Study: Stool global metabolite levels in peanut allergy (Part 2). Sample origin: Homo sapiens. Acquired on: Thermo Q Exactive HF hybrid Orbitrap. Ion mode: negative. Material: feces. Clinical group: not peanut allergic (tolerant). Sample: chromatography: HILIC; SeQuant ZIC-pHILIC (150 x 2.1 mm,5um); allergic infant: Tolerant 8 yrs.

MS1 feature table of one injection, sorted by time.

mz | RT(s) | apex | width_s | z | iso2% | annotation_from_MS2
182.090 | 214 | 3.6e5 | 10 | - | - |
305.150 | 214 | 3.6e5 | 11 | - | - |
243.114 | 214 | 3.5e5 | 8 | - | - |
242.152 | 214 | 3.5e5 | 12 | - | - |
565.322 | 214 | 3.5e5 | 8 | - | - |
205.133 | 214 | 3.5e5 | 18 | - | - |
209.081 | 214 | 3.4e5 | 9 | - | - |
329.161 | 214 | 3.3e5 | 10 | - | - |
330.134 | 214 | 3.3e5 | 9 | - | - |
267.123 | 214 | 3.3e5 | 14 | - | - |
112.985 | 216 | 2.0e8 | 13 | 1 | - |
68.995 | 216 | 5.2e6 | 9 | - | - |
174.985 | 216 | 4.4e6 | 11 | - | - |
204.070 | 216 | 2.0e6 | 12 | - | - |
323.161 | 216 | 2.0e6 | 15 | 1 | - | C16H23N2O5-
169.770 | 216 | 8.1e5 | 11 | 3 | - |
202.108 | 216 | 5.5e5 | 16 | - | - |
184.097 | 216 | 4.3e5 | 15 | - | - |
169.098 | 216 | 4.1e5 | 11 | - | - |
179.114 | 216 | 3.7e5 | 8 | - | - |
146.024 | 219 | 1.0e6 | 13 | - | - |
116.050 | 221 | 4.9e5 | 12 | - | - |
134.006 | 221 | 3.4e5 | 17 | - | - |
172.097 | 222 | 7.6e6 | 29 | 1 | - |
116.050 | 222 | 4.6e5 | 11 | - | - |
165.055 | 224 | 3.6e7 | 32 | 1 | - |
144.045 | 224 | 1.1e6 | 10 | 1 | - |
131.043 | 224 | 8.0e5 | 12 | - | - |
329.103 | 224 | 3.5e5 | 19 | 1 | - |
131.070 | 225 | 7.3e7 | 35 | 1 | - |
132.045 | 225 | 5.2e6 | 12 | 1 | - |
172.110 | 225 | 9.7e5 | 19 | 2 | - |
84.008 | 225 | 3.3e5 | 21 | - | - |
121.029 | 229 | 2.4e6 | 13 | 1 | - |
131.098 | 229 | 8.3e5 | 12 | 1 | - |
101.041 | 229 | 6.2e5 | 9 | - | - |
165.093 | 229 | 3.5e5 | 26 | - | - |
236.056 | 230 | 5.1e5 | 44 | - | - |
299.150 | 230 | 4.2e5 | 48 | 1 | - |
150.001 | 232 | 3.2e6 | 12 | 1 | 3 |
